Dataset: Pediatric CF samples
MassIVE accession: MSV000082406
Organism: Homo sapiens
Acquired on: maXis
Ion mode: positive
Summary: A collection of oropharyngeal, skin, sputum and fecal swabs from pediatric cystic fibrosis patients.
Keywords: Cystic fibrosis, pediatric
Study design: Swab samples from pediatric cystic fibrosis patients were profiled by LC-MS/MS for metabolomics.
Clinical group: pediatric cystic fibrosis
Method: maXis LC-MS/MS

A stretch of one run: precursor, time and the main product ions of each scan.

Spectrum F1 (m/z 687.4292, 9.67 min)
[179.0366,6.2]
[207.0335,5.1]
[223.0228,5.2]
[225.0376,33.7]
[229.0328,5.2]
[249.0020,4.9]
[251.0181,9.7]
[269.0246,13.7]
[279.0089,6.9]
[295.0057,12.0]
[297.0229,100.0]
[298.0256,10.8]
[301.0194,6.6]
[315.0327,79.7]
[316.0356,8.4]
[333.0414,6.1]
[371.0929,15.6]
[427.1612,11.2]

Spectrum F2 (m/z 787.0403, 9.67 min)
[117.0911,16.0]
[175.1314,16.8]
[186.1232,19.2]
[215.1458,19.6]
[233.1735,12.0]
[244.1653,16.6]
[273.1873,16.1]
[291.2178,11.2]
[389.2492,12.9]
[447.2916,32.1]
[505.3345,18.0]
[563.3730,19.3]
[679.4673,11.0]
[737.4974,15.0]
[784.0573,11.4]
[784.5630,29.2]
[785.0626,13.4]
[787.0386,100.0]

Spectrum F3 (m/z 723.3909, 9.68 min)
[240.0918,0.9]
[265.1396,0.9]
[283.2599,1.7]
[323.1543,1.1]
[333.0371,2.2]
[424.1972,1.1]
[445.1653,1.0]
[555.2025,1.5]
[594.2664,1.4]
[599.4238,1.5]
[611.2740,5.6]
[612.2657,1.9]
[667.3276,15.0]
[668.3267,5.0]
[669.3288,2.7]
[721.4136,4.0]
[721.5028,1.5]
[723.3911,100.0]

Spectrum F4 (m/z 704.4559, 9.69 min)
[179.0363,7.6]
[225.0373,14.6]
[249.0026,15.9]
[251.0190,10.7]
[267.0134,18.6]
[269.0287,8.0]
[295.0086,28.0]
[297.0220,100.0]
[298.0243,9.2]
[313.0180,17.5]
[315.0324,96.7]
[316.0353,14.6]
[333.0406,12.9]
[337.1035,7.5]
[371.0967,26.4]
[379.1379,6.8]
[427.1606,18.2]
[651.3334,7.8]

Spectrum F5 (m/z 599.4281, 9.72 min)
[109.0671,7.4]
[123.1089,8.6]
[137.1342,17.2]
[151.1106,9.2]
[151.1457,8.2]
[165.0922,14.2]
[175.1095,6.9]
[191.1747,7.3]
[213.0855,9.7]
[223.0634,12.9]
[233.0768,7.5]
[239.2352,8.7]
[251.0515,9.9]
[280.2597,7.9]
[397.3779,7.9]
[441.3070,9.4]
[597.4547,9.2]
[599.4311,100.0]

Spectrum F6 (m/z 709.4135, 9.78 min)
[297.0192,2.9]
[298.0280,3.2]
[315.0327,2.7]
[316.0286,2.0]
[317.0384,2.5]
[337.1042,2.4]
[365.1444,2.9]
[523.2143,1.3]
[579.2700,3.3]
[597.3260,1.4]
[607.3519,1.5]
[653.3488,10.6]
[654.3540,3.7]
[655.3622,1.3]
[707.3952,4.2]
[707.4835,5.7]
[707.5420,1.3]
[709.4119,100.0]

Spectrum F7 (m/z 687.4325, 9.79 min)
[145.0974,12.6]
[171.0972,11.8]
[207.0328,14.1]
[209.1832,10.7]
[215.1188,10.2]
[223.0258,10.1]
[225.0385,11.7]
[227.1327,28.6]
[296.9787,9.1]
[297.0242,100.0]
[298.0304,18.6]
[301.0214,10.1]
[313.0141,12.6]
[315.0345,56.0]
[441.2973,9.6]
[497.3746,13.8]
[685.4230,15.1]
[685.4919,15.5]

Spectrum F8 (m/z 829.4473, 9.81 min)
[309.2357,6.8]
[333.7177,7.4]
[360.9911,7.6]
[366.1341,6.9]
[408.2082,13.8]
[449.1180,6.5]
[515.3687,7.6]
[631.8339,7.5]
[651.6052,9.2]
[755.3774,8.0]
[771.4923,7.3]
[825.5223,6.5]
[825.5770,6.4]
[825.6151,6.6]
[827.5084,9.6]
[827.5628,9.5]
[827.6174,15.1]
[829.4462,100.0]

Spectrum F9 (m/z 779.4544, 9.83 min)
[115.0768,10.2]
[117.0922,13.8]
[175.1292,7.9]
[179.1465,5.1]
[233.1759,10.8]
[289.1945,4.2]
[291.2144,3.8]
[307.2124,3.8]
[311.1840,3.3]
[387.2404,7.6]
[483.3713,4.1]
[505.3388,3.7]
[677.4625,3.5]
[738.4725,3.7]
[775.4611,4.8]
[777.4318,7.1]
[777.5583,8.3]
[779.4539,100.0]

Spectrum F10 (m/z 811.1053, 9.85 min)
[117.0920,59.8]
[157.1230,52.6]
[175.1328,100.0]
[186.1229,47.6]
[233.1728,60.7]
[244.1622,58.0]
[273.1852,37.7]
[283.2639,28.2]
[291.2076,41.3]
[331.2324,35.0]
[349.2548,44.6]
[407.2979,35.9]
[425.3077,34.9]
[505.3319,26.6]
[679.4584,28.9]
[808.5685,23.5]
[808.6859,87.6]
[809.5950,25.6]

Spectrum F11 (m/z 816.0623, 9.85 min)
[117.0880,35.6]
[175.1316,41.8]
[186.1214,49.2]
[233.1736,68.9]
[244.1663,24.8]
[273.1856,42.7]
[291.2152,26.7]
[302.7195,22.3]
[389.2532,23.7]
[447.2936,45.4]
[505.3320,72.3]
[563.3811,43.9]
[621.4136,25.2]
[621.4540,26.5]
[679.4579,29.8]
[813.5721,75.3]
[813.6373,67.1]
[816.0610,100.0]

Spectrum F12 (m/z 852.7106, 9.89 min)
[89.0862,5.0]
[91.0534,5.9]
[97.0948,5.8]
[133.0854,7.5]
[257.0063,4.7]
[259.2102,4.8]
[283.2610,100.0]
[284.2630,17.6]
[309.2459,6.8]
[409.2600,6.2]
[534.3820,5.0]
[649.4269,4.6]
[651.4238,6.7]
[652.5799,4.7]
[749.4219,4.6]
[771.9999,5.7]
[850.6215,4.6]
[851.0680,7.2]

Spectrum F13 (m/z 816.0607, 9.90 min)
[117.0920,20.9]
[157.1221,20.3]
[175.1317,24.2]
[186.1223,29.2]
[215.1440,19.4]
[233.1754,14.7]
[244.1643,20.4]
[273.1855,17.3]
[447.2897,23.5]
[505.3313,25.2]
[563.3746,20.2]
[621.4166,16.7]
[679.4605,15.3]
[813.0761,21.7]
[813.5796,32.9]
[813.6321,15.0]
[814.0818,21.1]
[816.0601,100.0]

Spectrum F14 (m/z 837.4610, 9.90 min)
[97.0995,8.8]
[151.0929,10.9]
[241.1961,13.4]
[283.0818,9.8]
[301.1122,9.8]
[309.2780,35.1]
[310.2805,16.2]
[326.2377,9.6]
[337.1000,11.4]
[365.1389,9.8]
[400.3008,10.2]
[491.3691,8.4]
[507.3288,12.6]
[707.3937,13.2]
[735.3917,25.3]
[835.4388,29.4]
[835.5840,41.2]
[837.4511,100.0]

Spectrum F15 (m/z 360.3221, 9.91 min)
[105.0326,100.0]
[105.0952,7.0]
[163.0754,86.0]
[164.0763,12.4]
[358.2315,5.4]

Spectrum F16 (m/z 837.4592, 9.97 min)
[137.0917,4.5]
[177.1124,4.6]
[283.2665,6.3]
[309.2794,11.1]
[321.1546,4.5]
[366.1464,5.1]
[407.2014,6.2]
[480.2682,4.8]
[491.3661,9.1]
[546.3414,4.9]
[613.4817,4.7]
[735.3912,11.7]
[781.3948,6.9]
[834.5954,6.1]
[835.4847,4.9]
[835.5849,13.4]
[835.7238,6.5]
[837.4579,100.0]

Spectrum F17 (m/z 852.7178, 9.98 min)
[89.0659,8.5]
[163.1121,8.5]
[175.1396,8.8]
[283.2630,100.0]
[284.2673,16.5]
[398.3766,11.8]
[651.5772,8.2]
[653.5829,9.0]
[811.6112,8.5]
[815.5599,11.7]
[816.5586,16.6]
[849.5884,10.4]
[849.6674,7.9]
[849.7184,8.7]
[850.5535,13.0]
[850.6619,8.8]
[851.0643,9.0]
[852.7184,16.9]

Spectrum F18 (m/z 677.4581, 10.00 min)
[121.0691,5.3]
[121.0997,5.5]
[125.1305,6.7]
[153.1036,6.7]
[239.0912,9.3]
[283.2628,8.7]
[337.1023,61.0]
[338.0304,6.0]
[338.1023,7.0]
[365.1364,100.0]
[366.1392,23.5]
[421.2155,5.8]
[490.3613,11.6]
[503.3279,5.3]
[505.3387,11.1]
[674.5240,8.8]
[675.4736,9.1]
[677.4639,59.4]

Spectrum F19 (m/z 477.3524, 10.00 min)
[109.0990,7.9]
[133.1019,6.5]
[135.1145,9.9]
[137.1053,6.5]
[153.0855,8.1]
[155.1140,7.6]
[157.1033,7.9]
[165.1260,6.3]
[177.1457,7.3]
[183.0575,6.1]
[191.1405,8.3]
[201.1672,6.6]
[219.0974,8.8]
[237.1679,6.6]
[255.2150,6.3]
[475.3117,7.9]
[475.3436,7.5]
[477.3522,100.0]

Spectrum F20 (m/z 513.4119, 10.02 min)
[93.0702,9.8]
[98.0672,9.2]
[107.0867,12.0]
[138.0958,9.9]
[141.1586,7.6]
[143.0733,6.5]
[147.1126,7.0]
[151.0768,9.0]
[159.1122,9.3]
[167.1056,7.3]
[193.1244,14.5]
[194.1329,7.3]
[209.0941,7.3]
[255.1570,7.6]
[261.1503,6.9]
[396.3546,8.3]
[511.4062,15.5]
[513.4092,100.0]

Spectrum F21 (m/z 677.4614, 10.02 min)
[127.1496,8.2]
[165.0948,8.3]
[211.0972,11.4]
[227.1271,7.6]
[319.1817,8.0]
[337.1030,53.4]
[365.1358,100.0]
[366.1426,12.9]
[373.2288,7.9]
[421.2180,7.0]
[469.4054,7.5]
[509.3881,8.3]
[640.4803,9.9]
[673.5026,8.1]
[674.4682,9.1]
[675.4797,15.1]
[675.5373,8.6]
[677.4560,63.0]

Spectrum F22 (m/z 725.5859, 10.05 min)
[234.1784,11.2]
[283.2651,13.3]
[284.2681,20.6]
[329.1836,15.3]
[437.2087,14.1]
[438.2809,13.1]
[447.2932,14.0]
[449.2959,12.7]
[467.3822,19.0]
[554.3795,12.4]
[563.3818,13.9]
[621.4113,13.3]
[679.4621,13.2]
[721.4726,25.5]
[722.4880,78.3]
[723.4844,20.0]
[723.5367,14.0]
[725.5826,100.0]

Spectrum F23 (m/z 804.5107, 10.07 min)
[269.0270,15.9]
[283.2603,32.7]
[313.0205,14.5]
[335.1528,17.6]
[341.0132,100.0]
[342.0189,13.0]
[359.0230,55.0]
[365.1355,17.9]
[397.0720,25.5]
[415.0840,56.0]
[416.0832,14.9]
[425.1462,13.9]
[471.1470,31.8]
[509.1927,12.6]
[527.2102,26.3]
[714.4172,11.4]
[801.0395,21.6]
[801.5489,14.0]

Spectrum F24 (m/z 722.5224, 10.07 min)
[115.0777,20.7]
[175.1341,15.6]
[215.1631,13.2]
[233.1721,18.5]
[283.2615,100.0]
[284.2652,36.4]
[291.2140,13.0]
[308.2426,11.6]
[369.2369,12.0]
[369.9294,10.2]
[436.3074,11.6]
[447.2827,13.6]
[448.2864,12.4]
[459.3254,11.2]
[719.4694,24.9]
[719.5710,13.2]
[719.6306,14.0]
[720.6263,54.8]

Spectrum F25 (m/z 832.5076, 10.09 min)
[309.2760,31.2]
[323.0057,14.8]
[335.1445,23.5]
[351.0680,15.6]
[379.1393,16.6]
[380.1398,12.6]
[381.1566,12.3]
[435.1978,12.0]
[453.1391,11.3]
[479.1513,11.3]
[481.2050,42.9]
[509.2043,12.2]
[537.2695,100.0]
[538.2747,32.3]
[639.3361,64.0]
[640.3391,32.1]
[829.5844,17.0]
[829.6381,14.3]

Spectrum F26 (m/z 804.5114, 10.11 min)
[204.1441,8.1]
[283.2621,53.2]
[322.9993,11.5]
[337.1003,7.9]
[341.0142,46.7]
[355.0289,100.0]
[356.0369,21.6]
[359.0264,11.5]
[360.0338,10.6]
[397.0742,9.4]
[411.0882,15.7]
[415.0857,10.8]
[416.0867,12.0]
[471.1477,21.7]
[736.5203,11.0]
[800.5461,19.2]
[801.0361,35.1]
[801.5357,20.1]

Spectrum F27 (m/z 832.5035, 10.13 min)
[233.1744,9.0]
[309.2774,9.3]
[335.1475,9.5]
[351.0693,16.9]
[379.1393,10.1]
[381.1531,13.9]
[425.1379,9.4]
[435.2028,17.6]
[436.2044,10.3]
[453.1459,9.2]
[481.2031,26.2]
[482.2055,9.8]
[509.2688,20.6]
[537.2686,100.0]
[538.2717,39.0]
[611.3463,13.8]
[639.3363,80.9]
[640.3374,18.7]

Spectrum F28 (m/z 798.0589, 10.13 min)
[115.0743,24.9]
[157.1235,23.2]
[221.1339,16.6]
[229.1413,18.1]
[233.1731,18.5]
[244.1666,19.6]
[261.1695,28.3]
[273.2067,17.3]
[291.2126,15.4]
[355.0263,100.0]
[411.0911,71.5]
[465.3352,21.7]
[541.2256,39.8]
[597.2786,27.7]
[727.4335,20.6]
[795.5733,44.5]
[795.6365,73.2]
[796.5515,26.5]

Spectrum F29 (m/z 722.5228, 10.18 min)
[117.0898,24.1]
[175.1349,14.9]
[176.1381,12.5]
[233.1736,28.2]
[283.2596,100.0]
[291.2145,21.4]
[315.2819,13.4]
[337.0998,13.5]
[389.2480,14.8]
[409.2632,18.9]
[427.3139,12.2]
[447.2893,22.9]
[505.3329,17.2]
[513.2960,12.3]
[563.3687,21.6]
[719.4965,12.2]
[720.5327,12.1]
[720.6343,59.9]

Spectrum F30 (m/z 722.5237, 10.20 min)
[159.1329,13.2]
[175.1323,49.1]
[186.1248,24.4]
[233.1742,32.5]
[283.2616,100.0]
[284.2668,18.3]
[291.2156,14.9]
[293.2207,14.1]
[302.7069,18.7]
[315.2833,13.0]
[351.2195,12.5]
[389.2492,13.1]
[456.3193,12.3]
[621.4062,14.1]
[719.5087,37.5]
[720.4815,16.0]
[720.6340,68.6]
[722.5200,18.4]

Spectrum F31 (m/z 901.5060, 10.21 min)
[99.0449,2.2]
[277.2156,2.6]
[283.2626,3.2]
[337.0951,3.0]
[338.1015,2.2]
[451.0577,2.5]
[465.3350,2.2]
[477.1365,2.4]
[635.3320,4.0]
[763.5364,2.7]
[845.4476,3.8]
[846.4446,2.4]
[897.7390,3.7]
[899.5176,3.0]
[899.5679,3.1]
[899.6490,2.8]
[899.7687,2.4]
[901.5021,100.0]

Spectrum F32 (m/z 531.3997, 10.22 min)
[71.9369,7.2]
[122.1022,6.4]
[130.1610,6.5]
[137.0934,6.0]
[175.1496,6.4]
[184.1404,5.5]
[191.1088,5.1]
[193.1158,5.4]
[229.1410,5.3]
[229.1816,6.0]
[250.1812,9.2]
[275.1592,100.0]
[276.1675,15.4]
[277.1693,5.7]
[289.1289,6.1]
[389.2978,7.8]
[528.4333,12.8]
[531.4019,19.8]

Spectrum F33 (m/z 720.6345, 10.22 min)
[115.0764,26.7]
[117.0942,11.9]
[157.1200,13.0]
[175.1356,31.6]
[215.1385,18.2]
[233.1748,25.8]
[283.2610,100.0]
[284.2675,32.8]
[291.2162,17.2]
[347.1791,10.3]
[349.2579,13.6]
[395.3611,12.0]
[447.2976,12.9]
[484.8404,10.3]
[621.4136,14.5]
[717.4816,25.0]
[718.4958,16.4]
[720.6389,89.4]

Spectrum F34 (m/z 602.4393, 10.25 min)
[99.0440,12.0]
[179.0682,11.8]
[207.0645,18.3]
[209.1505,10.2]
[225.0755,52.8]
[281.1429,11.1]
[317.1703,38.9]
[318.1815,13.4]
[319.1851,10.4]
[346.2029,17.3]
[349.1907,19.4]
[365.1396,11.2]
[488.2927,27.8]
[545.3830,11.6]
[599.4248,15.8]
[599.4575,19.6]
[600.4317,17.2]
[602.4399,100.0]

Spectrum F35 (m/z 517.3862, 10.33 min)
[81.0692,4.2]
[101.0615,10.0]
[109.0653,10.2]
[151.1084,4.4]
[233.1150,100.0]
[234.1182,15.7]
[235.1302,61.0]
[236.1317,7.0]
[407.2354,8.0]
[408.2522,4.6]
[517.3940,16.3]

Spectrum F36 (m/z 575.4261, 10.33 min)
[132.0894,4.7]
[165.0915,5.7]
[175.1484,4.4]
[195.0988,4.5]
[253.1307,5.6]
[261.1099,13.0]
[262.1397,6.1]
[283.2609,5.6]
[291.1609,5.9]
[317.1703,11.1]
[319.1872,100.0]
[320.1854,23.8]
[321.1929,4.9]
[337.1006,6.5]
[338.1097,5.4]
[517.3915,5.3]
[573.4138,12.5]
[575.4223,62.4]

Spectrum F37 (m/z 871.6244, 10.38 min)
[117.0915,56.5]
[157.1191,48.6]
[175.1312,88.4]
[215.1631,21.4]
[233.1725,68.4]
[244.1628,27.1]
[273.1872,38.2]
[291.2180,24.7]
[331.2323,21.3]
[360.2480,26.8]
[389.2506,20.9]
[407.2926,24.1]
[447.2930,32.7]
[708.6451,29.1]
[796.5626,21.2]
[869.1446,35.3]
[869.6444,26.3]
[871.6210,100.0]

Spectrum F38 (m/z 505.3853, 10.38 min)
[143.0784,6.5]
[155.1264,4.4]
[162.9982,4.3]
[207.0988,5.1]
[209.1232,4.7]
[219.1748,4.0]
[233.0818,4.3]
[354.2820,6.3]
[365.1349,4.0]
[367.0069,4.7]
[429.3333,4.5]
[447.3448,4.7]
[503.3698,11.3]
[503.4106,6.1]
[505.3802,100.0]

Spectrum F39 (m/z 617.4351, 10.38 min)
[137.0989,6.3]
[153.0918,7.9]
[159.1068,5.8]
[163.1105,8.0]
[191.1058,6.2]
[195.1022,11.4]
[203.1443,6.5]
[265.1022,6.3]
[269.2530,6.6]
[312.2927,6.2]
[333.1678,24.8]
[335.1799,12.9]
[573.4680,6.6]
[614.3881,7.1]
[614.4362,15.4]
[615.4181,11.3]
[615.4506,13.1]
[617.4322,100.0]

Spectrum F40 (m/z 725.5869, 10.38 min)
[175.1345,5.1]
[233.1722,6.4]
[279.1951,5.0]
[283.2676,5.0]
[389.2497,10.2]
[397.3604,5.2]
[397.3934,7.6]
[447.2904,8.8]
[505.3299,5.3]
[563.3835,7.1]
[603.4044,5.1]
[621.4164,8.5]
[679.4583,9.1]
[722.5250,6.9]
[722.6483,11.7]
[723.4904,5.6]
[723.5812,6.0]
[725.5878,100.0]

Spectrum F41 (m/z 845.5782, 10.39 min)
[117.0890,38.7]
[159.1369,50.5]
[175.1342,49.7]
[177.1132,41.1]
[233.1774,100.0]
[291.2118,40.3]
[365.1387,35.7]
[505.3303,82.2]
[505.3800,48.3]
[841.5823,38.7]
[841.6345,49.5]
[842.0896,61.3]
[842.5993,50.9]
[842.6888,35.3]
[843.1014,58.7]
[843.5587,61.6]
[843.6000,95.0]
[844.0694,60.1]

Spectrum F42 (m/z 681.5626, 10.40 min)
[93.0682,6.1]
[109.0645,4.9]
[125.0599,4.2]
[227.1231,5.5]
[243.1017,5.4]
[283.2635,4.7]
[296.2667,4.3]
[297.1808,4.4]
[337.1022,35.6]
[338.1067,16.2]
[365.1338,100.0]
[366.1383,29.9]
[367.1483,8.8]
[369.2372,5.3]
[648.6473,4.7]
[679.4493,7.0]
[679.5127,11.1]
[681.5580,82.3]

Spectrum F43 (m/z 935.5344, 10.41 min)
[95.0845,4.9]
[115.0746,9.8]
[175.1321,11.6]
[209.1180,6.2]
[233.1671,4.8]
[307.2623,6.0]
[351.2138,6.9]
[391.2820,5.3]
[394.0166,6.0]
[502.4015,5.5]
[670.4493,4.8]
[675.4326,4.9]
[844.5864,5.1]
[931.6324,6.7]
[931.6909,6.5]
[933.5225,10.1]
[933.6794,5.1]
[935.5306,100.0]

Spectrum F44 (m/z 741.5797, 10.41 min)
[81.0708,8.6]
[101.0556,5.4]
[157.1101,7.1]
[165.1219,7.5]
[263.1625,5.7]
[303.1913,6.3]
[309.2801,6.8]
[336.2211,5.7]
[337.0999,13.5]
[401.2323,8.7]
[427.2539,5.6]
[441.2574,7.8]
[583.4121,5.3]
[617.4341,5.3]
[670.4412,5.8]
[681.5515,6.0]
[739.5480,15.2]
[741.5886,100.0]

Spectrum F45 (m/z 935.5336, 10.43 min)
[111.1144,4.6]
[215.1839,4.9]
[284.2117,5.9]
[309.2753,4.7]
[326.8707,5.2]
[328.7392,5.1]
[412.0186,6.7]
[467.0748,5.7]
[622.4318,6.2]
[663.4752,6.0]
[931.6024,5.5]
[931.7209,4.8]
[932.6031,4.9]
[932.6490,4.7]
[932.6989,5.7]
[933.5187,10.7]
[933.7404,7.3]
[935.5288,100.0]

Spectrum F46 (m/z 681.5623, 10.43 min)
[89.0625,5.1]
[155.1814,5.2]
[179.0680,5.5]
[199.1674,6.3]
[255.2315,7.1]
[277.1588,5.5]
[283.2612,11.6]
[284.2560,8.6]
[337.1038,43.1]
[338.1058,17.0]
[343.2151,5.9]
[365.1327,100.0]
[366.1357,24.2]
[367.1366,5.9]
[399.2094,9.5]
[679.4421,11.4]
[679.5600,6.1]
[681.5632,99.1]

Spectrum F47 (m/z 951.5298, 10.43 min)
[99.0782,6.1]
[157.1216,6.6]
[217.1020,6.2]
[217.1756,5.6]
[325.1906,5.2]
[337.0974,5.3]
[345.1651,5.2]
[358.2305,5.4]
[379.2030,5.3]
[449.2938,10.0]
[542.8900,5.3]
[873.6411,11.6]
[874.1054,8.9]
[874.6057,6.4]
[947.5333,7.1]
[949.5325,23.8]
[949.6743,6.8]
[951.5283,100.0]

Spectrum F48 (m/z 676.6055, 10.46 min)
[167.1080,4.7]
[230.0893,5.6]
[251.1387,4.4]
[283.2609,100.0]
[284.2646,33.9]
[293.1828,4.0]
[337.1092,11.9]
[365.1360,63.2]
[391.2264,4.4]
[392.2494,5.4]
[417.2166,4.4]
[420.2418,6.5]
[423.2618,4.2]
[673.4535,5.5]
[673.4959,8.8]
[674.4506,4.2]
[674.5093,7.2]

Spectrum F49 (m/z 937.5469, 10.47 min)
[413.0303,4.0]
[526.1648,2.2]
[934.6862,2.6]
[935.5311,53.1]
[937.5461,100.0]

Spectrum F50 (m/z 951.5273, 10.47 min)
[183.0707,3.5]
[206.1361,3.4]
[419.1318,3.9]
[447.2885,2.9]
[448.2964,6.7]
[503.3110,3.6]
[561.2795,3.1]
[652.3519,6.9]
[679.4603,3.1]
[754.3834,2.8]
[790.5735,3.0]
[872.1252,3.1]
[873.6055,4.8]
[874.1075,4.1]
[948.6068,2.8]
[949.5583,6.3]
[949.6468,7.5]
[951.5333,100.0]

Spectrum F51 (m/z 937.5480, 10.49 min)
[395.0234,6.4]
[413.0366,2.9]
[414.0420,2.2]
[469.0995,2.0]
[470.0953,2.0]
[526.1659,2.1]
[935.5309,34.4]
[937.5485,100.0]

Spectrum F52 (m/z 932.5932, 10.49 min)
[169.1217,12.4]
[393.0060,51.2]
[395.0239,100.0]
[396.0284,14.6]
[411.0228,51.2]
[413.0315,83.4]
[414.0381,22.2]
[467.0828,54.5]
[469.0931,84.4]
[470.1015,25.7]
[523.1432,39.8]
[524.1456,12.9]
[525.1591,95.8]
[526.1652,35.1]
[581.2252,32.2]
[655.2939,38.0]
[711.3582,29.4]
[841.4930,33.6]

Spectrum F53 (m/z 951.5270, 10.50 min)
[121.0972,3.4]
[239.1646,3.5]
[244.1671,3.7]
[279.9294,3.6]
[305.1507,3.6]
[635.4211,3.8]
[805.5978,3.7]
[873.1575,4.2]
[873.5920,6.5]
[873.6191,8.3]
[874.1143,7.1]
[874.5797,5.7]
[947.5433,3.5]
[948.5360,3.7]
[949.5480,12.6]
[949.6966,3.6]
[949.7358,3.4]
[951.5261,100.0]

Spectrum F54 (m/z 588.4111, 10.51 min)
[99.0818,32.3]
[117.0937,100.0]
[175.1339,67.0]
[186.1242,30.5]
[307.1872,29.7]
[317.1727,43.8]
[331.2010,39.2]
[367.3381,39.1]
[389.2472,72.1]
[390.2573,37.9]
[438.2851,49.2]
[445.2772,57.6]
[447.2900,80.9]
[448.3003,29.8]
[505.3292,88.4]
[545.3619,37.1]
[563.3657,43.4]
[564.3856,43.2]

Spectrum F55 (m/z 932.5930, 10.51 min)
[393.0026,10.6]
[395.0210,68.4]
[396.0286,22.3]
[411.0146,31.6]
[413.0321,100.0]
[414.0371,8.2]
[467.0775,15.5]
[469.0972,93.5]
[470.0975,17.9]
[523.1451,14.4]
[525.1584,56.8]
[526.1614,24.0]
[581.2229,26.1]
[582.2313,13.7]
[599.2327,12.9]
[655.2916,37.7]
[711.3603,20.0]
[841.4969,10.3]

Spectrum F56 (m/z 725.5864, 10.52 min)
[115.0821,5.4]
[117.0920,6.1]
[175.1292,9.0]
[199.1671,11.0]
[233.1744,8.7]
[284.2646,13.0]
[291.2154,5.3]
[361.2364,5.7]
[389.2505,9.7]
[447.2863,6.7]
[505.3367,7.9]
[583.8973,6.3]
[621.4119,8.4]
[679.4621,10.4]
[722.6366,6.5]
[723.5119,6.6]
[723.5604,8.0]
[725.5924,100.0]

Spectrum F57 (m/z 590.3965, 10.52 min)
[117.0887,19.8]
[175.1329,25.9]
[186.1218,32.6]
[233.1742,29.6]
[307.1861,29.2]
[313.1965,15.9]
[380.2386,16.3]
[389.2554,39.5]
[409.2685,16.0]
[438.2820,22.3]
[445.2894,16.6]
[447.2950,39.8]
[505.3320,32.2]
[563.3806,28.2]
[587.5553,64.8]
[588.4327,32.1]
[588.5547,16.7]
[590.3990,100.0]

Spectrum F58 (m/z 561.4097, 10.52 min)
[121.0970,5.2]
[217.1154,4.6]
[254.1989,5.7]
[267.1583,7.1]
[275.1287,8.3]
[275.1597,5.9]
[282.2678,4.6]
[303.1894,5.0]
[309.2821,9.1]
[325.1960,6.7]
[335.2318,6.8]
[345.2427,8.4]
[365.1423,4.7]
[558.3990,5.2]
[559.3940,15.6]
[559.4417,8.5]
[559.5202,60.2]
[561.4077,100.0]

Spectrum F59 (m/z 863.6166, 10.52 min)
[115.0727,26.2]
[117.0926,55.6]
[157.1207,46.7]
[159.1317,23.8]
[175.1322,90.5]
[215.1634,16.4]
[233.1742,100.0]
[262.1918,25.3]
[291.2178,26.3]
[331.2500,17.8]
[349.2576,40.0]
[367.2783,18.5]
[407.2966,28.6]
[447.2894,23.4]
[465.3403,18.7]
[483.3455,22.4]
[616.4586,19.4]
[861.6130,22.9]

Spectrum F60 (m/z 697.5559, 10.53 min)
[93.0770,6.6]
[97.1001,6.3]
[153.0892,6.0]
[171.0992,5.9]
[177.1171,6.8]
[187.0997,7.1]
[247.1692,10.3]
[262.0801,7.4]
[269.2127,6.9]
[297.2448,5.7]
[337.1016,8.1]
[399.2339,16.2]
[415.2058,6.9]
[479.3711,5.9]
[485.3503,5.8]
[695.4695,10.8]
[695.5398,40.6]
[697.5540,100.0]

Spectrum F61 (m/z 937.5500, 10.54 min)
[307.2601,0.6]
[395.0229,2.4]
[396.0305,1.8]
[397.0240,0.9]
[413.0306,2.5]
[414.0375,1.6]
[415.0354,1.7]
[469.0994,1.4]
[470.1000,1.3]
[471.1054,1.0]
[525.1616,0.7]
[526.1612,1.5]
[656.3001,1.0]
[713.3582,0.6]
[881.4874,0.7]
[935.5330,14.3]
[937.5490,100.0]

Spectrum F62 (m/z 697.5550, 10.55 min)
[155.1065,5.6]
[191.1762,6.8]
[193.1218,5.7]
[197.1154,6.1]
[219.1340,7.2]
[236.1561,5.6]
[240.1756,6.3]
[317.2173,5.6]
[377.2874,7.1]
[387.2499,13.0]
[395.2686,6.3]
[417.2151,5.6]
[563.3714,5.7]
[629.4526,5.9]
[694.5001,7.5]
[694.5727,9.3]
[695.5444,16.7]
[697.5592,100.0]

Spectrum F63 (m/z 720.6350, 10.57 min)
[115.0721,5.9]
[117.0926,7.0]
[157.1219,5.1]
[199.1685,8.0]
[283.2617,100.0]
[284.2658,17.0]
[285.2724,7.3]
[389.2527,9.6]
[409.2715,4.7]
[447.2887,6.9]
[505.3362,4.8]
[563.3714,5.1]
[679.4554,9.0]
[717.4984,7.6]
[718.4968,5.7]

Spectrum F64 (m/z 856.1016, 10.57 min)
[158.1294,25.8]
[175.1314,78.3]
[203.1282,36.2]
[283.2630,46.9]
[285.2687,24.1]
[287.1767,37.0]
[291.2094,37.6]
[309.2375,25.5]
[313.7248,26.1]
[425.3175,25.2]
[468.3171,24.6]
[621.4205,28.5]
[852.7075,44.6]
[853.5845,55.5]
[853.6221,47.2]
[853.7041,52.6]
[854.1252,49.1]
[856.1058,100.0]

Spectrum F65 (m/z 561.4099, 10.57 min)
[90.9765,2.7]
[91.0491,2.9]
[153.1269,3.1]
[169.1536,3.5]
[235.1290,4.0]
[249.1055,4.0]
[262.2535,3.7]
[275.1178,9.8]
[276.1311,3.5]
[277.1455,8.6]
[282.2811,4.3]
[325.1908,3.7]
[391.2235,3.0]
[422.3608,3.1]
[517.3967,5.0]
[559.3962,8.5]
[559.5140,33.9]
[561.4095,100.0]

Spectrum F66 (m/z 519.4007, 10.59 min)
[105.0070,5.3]
[123.1017,5.9]
[189.1662,4.2]
[226.9479,4.7]
[227.2152,5.4]
[235.1293,100.0]
[236.1288,7.9]
[237.1349,5.9]
[259.1606,5.3]
[263.1235,5.6]
[419.3720,4.7]
[461.3544,5.2]
[517.3818,10.7]
[519.3973,58.0]

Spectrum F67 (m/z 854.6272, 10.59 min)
[87.0458,23.3]
[101.0956,15.8]
[117.0921,30.6]
[149.1285,14.0]
[157.1221,42.5]
[159.1372,29.6]
[175.1333,38.1]
[203.1246,14.9]
[233.1769,30.0]
[283.2642,20.9]
[313.7216,22.1]
[465.3406,14.6]
[511.3961,16.3]
[851.6981,20.6]
[852.5662,13.5]
[852.6276,24.8]
[852.7025,30.3]
[854.6210,100.0]

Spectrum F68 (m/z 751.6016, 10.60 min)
[201.1572,9.5]
[207.1001,12.3]
[227.1972,7.2]
[279.2041,6.5]
[309.2783,7.7]
[313.0983,6.4]
[321.2325,7.1]
[363.2200,7.3]
[411.3579,7.4]
[417.3300,10.1]
[423.3736,6.8]
[514.3816,6.5]
[617.3755,9.4]
[618.3817,10.4]
[748.5160,8.6]
[748.6500,9.0]
[749.5145,61.8]
[751.5948,100.0]

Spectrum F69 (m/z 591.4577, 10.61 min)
[99.0785,18.7]
[149.0568,20.6]
[177.1226,14.1]
[305.1722,21.2]
[307.1861,100.0]
[308.1896,23.2]
[313.1925,11.6]
[319.1915,14.8]
[390.2580,12.1]
[409.7743,12.0]
[447.2929,23.5]
[467.3100,15.1]
[505.3326,11.9]
[524.8588,16.5]
[588.5521,21.1]
[589.4388,26.5]
[589.7274,30.5]
[591.4526,53.3]

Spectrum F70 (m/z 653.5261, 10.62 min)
[189.1255,4.7]
[297.1668,4.1]
[337.1035,100.0]
[338.1041,19.9]
[361.2340,7.5]
[401.2248,6.7]
[651.4790,6.0]
[653.5293,21.2]

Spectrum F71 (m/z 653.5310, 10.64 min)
[151.1093,4.0]
[337.1020,100.0]
[338.1102,20.8]
[339.1125,5.3]
[401.2278,10.1]
[634.4534,4.6]
[651.5004,5.6]
[653.5289,26.3]

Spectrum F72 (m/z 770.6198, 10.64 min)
[123.0823,10.9]
[155.1045,10.4]
[171.1186,13.5]
[245.0988,11.7]
[321.2633,10.3]
[337.1013,12.6]
[349.2657,11.3]
[387.2422,13.5]
[412.3591,10.8]
[423.2282,11.4]
[715.4635,12.8]
[766.6572,11.7]
[767.5179,12.7]
[767.5928,16.5]
[768.5446,15.2]
[768.5959,13.7]
[768.6270,18.8]
[770.6161,100.0]

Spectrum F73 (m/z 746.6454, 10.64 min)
[96.9194,4.7]
[209.0429,4.2]
[227.1279,11.2]
[263.1319,4.3]
[265.1350,6.0]
[285.1650,4.3]
[291.2635,5.5]
[309.2769,100.0]
[310.2896,9.9]
[409.2596,5.2]
[743.5337,11.1]
[743.5827,8.6]

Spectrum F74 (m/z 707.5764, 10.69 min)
[155.1042,6.4]
[158.9682,6.6]
[179.1027,7.3]
[200.9526,7.6]
[225.1531,7.9]
[227.1968,6.5]
[229.1566,10.8]
[235.1355,7.3]
[268.1685,7.1]
[311.2809,7.1]
[337.1028,7.4]
[365.1365,100.0]
[366.1374,24.3]
[391.2145,7.9]
[421.2404,6.7]
[704.5098,8.1]
[705.5021,21.1]
[707.5776,84.7]
